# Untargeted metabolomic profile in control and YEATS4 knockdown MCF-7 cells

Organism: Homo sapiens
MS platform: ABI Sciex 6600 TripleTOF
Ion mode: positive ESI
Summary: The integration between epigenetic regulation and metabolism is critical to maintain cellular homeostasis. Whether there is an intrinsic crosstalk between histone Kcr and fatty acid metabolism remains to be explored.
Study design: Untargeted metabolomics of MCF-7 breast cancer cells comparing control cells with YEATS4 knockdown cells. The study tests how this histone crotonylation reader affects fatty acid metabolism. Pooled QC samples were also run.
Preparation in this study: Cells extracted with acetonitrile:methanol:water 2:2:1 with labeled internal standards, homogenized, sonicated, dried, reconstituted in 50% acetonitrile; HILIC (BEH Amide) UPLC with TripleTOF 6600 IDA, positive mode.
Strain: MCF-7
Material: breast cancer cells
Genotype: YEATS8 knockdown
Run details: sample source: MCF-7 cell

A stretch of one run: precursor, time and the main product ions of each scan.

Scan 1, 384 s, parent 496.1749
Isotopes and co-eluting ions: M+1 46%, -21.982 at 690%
Ion m/z	Height
97.0265	2
156.0821	2
165.0223	2
167.1086	2
172.1512	2
175.1234	2
176.9975	2
211.0437	2
221.1265	2
227.1290	2
228.1659	2
244.1255	2
255.2617	2
306.1117	2
327.1245	2
330.0797	2
340.0478	2
349.1157	6
350.0354	2
365.9919	2
367.1247	30
372.3319	2
376.0264	2
379.1313	2
381.1645	2
389.0298	2
399.1851	2
422.4146	2
428.1501	2
428.8570	2
433.1196	2
450.1720	4
458.2679	4
476.2697	8
478.1731	4
496.1760	100

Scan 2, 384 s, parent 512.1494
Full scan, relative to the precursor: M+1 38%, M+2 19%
Ion m/z	Height
70.0651	8
96.0365	8
108.0866	8
118.1372	8
136.0434	8
142.1391	8
143.8988	8
156.0838	8
156.9841	8
159.0776	8
161.9531	8
170.0940	8
183.8553	8
214.1378	8
215.1508	17
217.0350	8
218.9876	8
239.0187	8
242.1183	8
258.0874	8
277.0358	8
278.9056	8
295.9804	8
347.2669	8
349.1210	8
350.1064	8
366.1640	8
367.1166	17
378.9836	17
383.1068	8
392.9648	8
396.2870	8
397.0008	8
397.1520	8
496.1822	69
512.1457	100

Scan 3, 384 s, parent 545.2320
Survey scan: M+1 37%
Ion m/z	Height
154.0590	5
168.0492	5
176.0713	5
182.2088	5
183.1243	5
184.0840	5
185.1056	5
190.1607	5
190.9969	5
201.0885	5
242.1729	5
243.1472	5
251.7666	5
256.1427	5
298.1944	5
299.2073	5
307.8402	5
313.1346	5
327.1321	100
329.2223	10
330.0516	5
333.2687	5
338.7352	5
343.2143	5
345.1436	5
347.2512	5
355.2026	5
381.2221	5
390.0090	5
398.9745	5
399.2216	10
428.2751	10
430.2610	5
527.0996	10
527.2222	10
527.3320	10

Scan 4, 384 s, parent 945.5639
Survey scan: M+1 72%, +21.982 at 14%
Ion m/z	Height
69.9334	3
149.9630	3
192.0705	3
205.0257	3
263.8928	3
272.7160	3
286.9378	3
293.7337	3
296.1836	6
322.9995	3
327.1372	6
330.0695	3
360.0688	3
363.8281	3
384.9024	3
394.8587	3
396.3794	3
410.1028	3
415.3017	3
425.1022	3
440.6778	3
442.6773	3
446.8029	3
452.7340	3
456.2334	3
465.9110	3
508.3997	3
545.0441	3
545.3526	9
593.2905	3
604.1155	3
612.3715	6
613.1020	3
614.2753	3
687.8359	6
945.5638	100

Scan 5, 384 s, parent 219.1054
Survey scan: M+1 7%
Ion m/z	Height
44.0512	16
49.0114	4
56.0552	8
68.0540	4
82.0689	8
84.0503	100
85.0311	8
90.0575	12
95.0502	4
98.9798	8
102.0598	4
110.0666	8
113.0710	4
128.0790	8
130.0556	12
146.0868	4
156.0786	20
158.0812	4
160.8087	4
198.9003	4
202.0902	4

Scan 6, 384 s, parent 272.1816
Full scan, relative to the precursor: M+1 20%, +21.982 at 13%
Ion m/z	Height
60.0573	9
62.9324	4
70.0663	100
75.0272	6
98.0675	4
112.0883	14
115.0899	9
116.0750	18
142.0553	4
151.0526	4
151.8655	13
153.0420	4
158.0972	6
165.9986	4
168.0146	4
175.1290	14
178.9924	6
179.8697	6
179.9771	6
195.1229	4
197.9007	4
207.8809	17
213.1313	6
230.1636	6
238.1265	6
255.1540	9
272.1801	9

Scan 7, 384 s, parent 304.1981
Ion m/z	Height
70.0674	44
74.0093	44
84.0452	59
103.0846	29
109.9973	15
111.1189	15
112.0779	29
113.0396	15
113.9394	15
123.0587	44
124.0084	15
125.0026	15
126.0907	29
127.0187	15
128.0392	44
129.0702	29
130.0924	59
134.0411	15
136.0466	15
137.9993	15
140.0241	15
143.0184	15
144.0623	15
156.0680	100
157.0035	15
158.0689	15
160.9068	15
162.0640	15
169.0728	15
184.0802	59
185.0979	29
189.1659	44
201.0367	59
213.1334	29
245.1190	29
304.1968	59

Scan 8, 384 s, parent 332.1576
Ion m/z	Height
60.0432	10
65.0221	19
70.0663	100
74.0589	10
75.0807	10
84.0464	19
110.0740	10
111.0715	10
112.0363	10
113.0576	10
116.0750	19
123.0602	29
128.0312	10
136.0663	39
140.0707	10
151.0509	10
152.0370	19
152.8300	10
156.0786	29
157.0035	10
166.0457	10
167.0160	10
171.1219	10
173.0984	10
174.1447	10
177.0442	10
181.0988	10
186.0053	19
196.0643	10
203.0323	39
231.1091	19
258.0355	19
275.0558	19
287.0688	39
314.0753	19
315.0574	19

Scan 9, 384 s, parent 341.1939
Ion m/z	Height
50.9598	6
70.0651	73
70.8803	6
81.0042	6
83.9331	6
85.0298	6
94.0717	6
110.0828	6
116.0735	6
117.9571	6
123.0571	13
124.8439	6
126.0528	13
129.0765	6
130.0540	6
136.0991	6
147.0822	26
150.0215	6
152.0387	6
155.0882	6
156.0891	6
176.1123	6
179.2256	6
194.1328	6
195.1111	6
208.0066	6
213.1395	6
214.9612	6
226.0839	6
227.1142	13
228.0470	6
234.0927	6
243.2239	13
243.9718	6
244.1365	100
246.9973	6

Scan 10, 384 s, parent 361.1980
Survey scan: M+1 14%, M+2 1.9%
Ion m/z	Height
60.0453	6
70.0674	31
100.0509	20
102.0584	9
112.0898	23
113.0740	5
115.0884	16
116.0735	24
127.0884	2
130.0524	7
141.0671	3
145.0660	3
158.0989	48
169.0673	10
172.1161	12
173.0966	10
175.1253	39
190.1258	2
197.1107	6
198.0905	7
215.1220	38
232.1486	3
284.1475	3
302.1633	3
308.1436	7
313.1719	5
325.1728	5
326.1568	4
331.1836	2
343.1856	12
361.1951	100

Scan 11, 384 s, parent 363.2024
Ion m/z	Height
60.0475	8
70.0639	27
100.0509	13
102.0584	10
112.0883	34
113.0680	5
114.0940	5
115.0899	20
116.0750	10
127.0884	5
130.0604	5
141.0721	5
155.0864	5
156.0680	5
157.1127	5
158.0954	50
159.0989	5
160.0985	5
166.0729	5
169.0655	10
172.1124	13
173.0966	8
175.1271	41
176.1291	8
197.1067	23
198.0945	8
215.1220	40
232.1486	8
265.1293	8
308.1534	8
313.1719	10
325.1728	8
326.1593	10
343.1908	10
361.1924	100
363.2011	37

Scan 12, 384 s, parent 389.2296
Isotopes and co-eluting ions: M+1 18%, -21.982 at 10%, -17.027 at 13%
Ion m/z	Height
70.0698	31
101.0628	10
102.0598	10
115.0884	21
116.0856	10
125.0686	10
129.0590	31
130.1133	10
136.0811	10
136.8264	10
142.1005	10
147.0737	21
158.1007	21
169.0947	10
169.9932	10
172.1161	10
173.1003	10
175.1215	41
181.2104	10
187.1071	31
197.1047	10
214.0576	10
215.1405	21
217.1261	10
220.9886	10
235.9995	10
253.2651	10
255.1091	10
257.1739	10
260.0667	10
267.1285	10
269.7303	10
272.1454	10
274.1987	100
363.2118	21
389.2295	93
